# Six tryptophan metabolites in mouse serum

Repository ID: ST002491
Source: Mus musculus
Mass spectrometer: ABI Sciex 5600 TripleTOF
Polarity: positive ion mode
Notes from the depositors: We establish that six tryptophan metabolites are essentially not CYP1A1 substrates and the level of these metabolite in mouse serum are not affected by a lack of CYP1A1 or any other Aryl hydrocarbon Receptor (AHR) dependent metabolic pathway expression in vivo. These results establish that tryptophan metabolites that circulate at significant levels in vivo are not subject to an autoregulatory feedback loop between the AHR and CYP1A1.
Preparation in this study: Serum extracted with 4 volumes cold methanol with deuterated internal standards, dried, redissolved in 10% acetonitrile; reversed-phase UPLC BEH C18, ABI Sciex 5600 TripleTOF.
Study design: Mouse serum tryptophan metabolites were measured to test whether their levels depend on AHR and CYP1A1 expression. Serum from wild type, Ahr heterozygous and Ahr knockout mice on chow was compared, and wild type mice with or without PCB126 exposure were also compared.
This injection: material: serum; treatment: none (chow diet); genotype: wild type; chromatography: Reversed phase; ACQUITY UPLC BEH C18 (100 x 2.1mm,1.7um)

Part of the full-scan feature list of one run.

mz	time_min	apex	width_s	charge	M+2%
373.1844	9.58	8.7e2	28	-	-
223.1332	9.58	8.2e2	28	-	-
563.2261	9.58	7.9e2	31	-	-
835.3507	9.58	6.0e2	13	-	-
381.5560	9.67	6.9e2	18	-	-
306.1991	9.67	5.2e2	18	-	-
579.2456	9.67	4.7e2	23	-	-
369.1869	9.71	1.8e3	13	-	-
316.0849	9.71	1.4e3	16	-	-
595.3642	9.71	1.2e3	21	-	-
265.1386	9.71	4.8e2	39	-	-
311.1459	9.76	1.8e3	8	-	-
343.1510	9.76	9.1e2	16	-	-
559.2447	9.76	8.8e2	13	-	-
561.2677	9.76	8.3e2	13	-	-
479.2639	9.76	8.3e2	34	-	-
608.2173	9.76	7.0e2	26	1	-
757.4471	9.76	6.4e2	10	-	-
332.4324	9.76	5.9e2	21	-	-
373.1004	9.76	5.1e2	23	-	-
573.3843	9.76	3.2e2	21	-	-
289.1899	9.80	1.5e3	18	-	-
300.0667	9.80	6.8e2	26	-	-
874.3944	9.80	4.6e2	18	-	-
269.1740	9.80	3.3e2	18	-	-
157.1218	9.84	1.4e3	18	-	-
389.2498	9.84	8.0e2	13	-	-
372.0966	9.84	5.6e2	18	-	-
335.1243	9.84	4.8e2	31	-	-
83.9966	9.84	4.5e2	47	-	-
171.1006	9.84	3.8e2	21	-	-
801.4780	9.84	2.5e2	13	-	-
113.9621	9.84	2.0e2	34	-	-
55.0065	9.84	1.9e2	18	-	-
639.3893	9.89	9.6e2	18	1	-
373.2737	9.89	8.0e2	21	-	-
500.2991	9.93	2.7e3	13	-	-
522.2836	9.93	2.0e3	13	1	-
306.1182	9.97	1.1e3	16	2	-
532.3092	9.97	8.3e2	10	-	-
